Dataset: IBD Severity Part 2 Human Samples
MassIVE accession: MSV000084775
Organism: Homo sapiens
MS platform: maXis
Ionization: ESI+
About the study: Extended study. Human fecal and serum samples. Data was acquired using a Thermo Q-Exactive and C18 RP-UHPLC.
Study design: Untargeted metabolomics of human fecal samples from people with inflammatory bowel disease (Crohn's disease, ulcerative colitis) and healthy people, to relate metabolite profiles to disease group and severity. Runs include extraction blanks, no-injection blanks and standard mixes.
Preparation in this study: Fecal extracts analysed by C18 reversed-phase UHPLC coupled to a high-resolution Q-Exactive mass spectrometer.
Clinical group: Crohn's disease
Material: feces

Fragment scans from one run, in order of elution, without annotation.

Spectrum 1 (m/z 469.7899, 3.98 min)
```
(133.086,999)
(177.115,447)
(89.061,299)
(286.128,278)
(189.076,257)
(194.936,240)
(297.183,240)
```

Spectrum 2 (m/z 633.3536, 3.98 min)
```
(630.328,999)
(630.834,511)
(631.337,459)
(133.085,247)
(631.839,231)
(551.286,210)
(622.846,164)
(329.912,130)
(498.056,113)
(309.200,102)
(170.061,94)
(249.113,94)
(469.080,93)
(217.100,90)
(243.129,90)
```

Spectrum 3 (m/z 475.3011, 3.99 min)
```
(229.154,999)
(120.080,364)
(70.065,334)
(219.147,118)
(472.260,89)
(230.162,82)
(89.061,74)
(72.081,64)
(376.224,52)
(357.186,51)
(201.142,46)
(86.096,45)
(133.087,43)
(99.044,38)
(459.210,36)
(114.096,36)
(171.023,32)
(472.525,32)
(472.757,31)
(178.091,30)
```

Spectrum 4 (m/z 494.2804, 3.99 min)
```
(491.263,999)
(491.768,672)
(492.261,517)
(133.081,153)
(144.077,149)
(177.112,136)
(89.060,129)
(187.146,129)
(389.161,125)
(142.939,123)
(426.930,112)
(382.197,107)
(398.911,105)
```

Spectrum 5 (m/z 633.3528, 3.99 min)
```
(630.328,999)
(630.831,989)
(89.059,846)
(133.085,836)
(631.818,600)
(177.115,428)
(111.043,418)
(631.324,354)
(285.138,305)
(187.140,300)
(342.201,295)
(349.184,285)
```

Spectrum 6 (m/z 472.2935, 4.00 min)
```
(229.155,999)
(133.084,179)
(219.149,126)
(89.059,116)
(120.081,108)
(230.156,76)
(102.070,52)
(376.221,51)
(70.064,41)
(400.071,36)
(80.054,34)
(124.075,33)
(247.146,32)
(221.139,31)
(367.108,31)
(155.101,31)
(334.050,29)
(87.045,26)
```

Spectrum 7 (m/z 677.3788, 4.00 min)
```
(674.352,999)
(133.084,695)
(177.112,664)
(675.346,386)
(577.036,350)
(263.142,340)
(659.322,294)
```

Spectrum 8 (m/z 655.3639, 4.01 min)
```
(652.342,999)
(652.841,803)
(653.350,565)
(177.113,343)
(653.853,276)
(652.402,203)
(443.271,182)
(348.083,174)
(89.059,165)
(512.815,158)
(437.232,156)
(133.086,147)
(215.138,142)
(454.853,140)
(217.136,138)
(539.067,138)
(634.380,138)
(472.216,134)
(344.197,131)
```

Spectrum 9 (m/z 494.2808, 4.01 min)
```
(491.765,999)
(491.249,922)
(492.762,644)
(120.082,574)
(442.051,561)
(384.198,464)
(366.945,425)
(384.353,406)
(308.129,387)
(331.029,387)
(344.149,380)
(393.286,380)
```

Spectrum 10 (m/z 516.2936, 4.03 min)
```
(513.771,999)
(514.275,661)
(303.170,553)
(133.088,516)
(89.058,427)
(180.107,417)
(238.099,305)
(270.188,300)
(400.109,286)
(513.279,272)
```

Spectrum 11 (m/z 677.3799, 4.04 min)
```
(674.354,999)
(674.852,963)
(133.086,781)
(675.371,649)
(675.854,461)
(89.056,338)
(221.135,215)
(518.863,194)
(375.179,191)
(666.382,185)
(656.358,179)
```

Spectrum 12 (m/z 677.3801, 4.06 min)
```
(133.084,999)
(177.113,787)
(674.360,730)
(674.860,582)
(239.152,350)
(675.354,319)
(327.200,303)
(195.122,279)
(219.120,266)
(419.214,262)
(622.023,259)
(89.061,232)
(287.148,232)
(602.514,202)
(484.179,198)
```
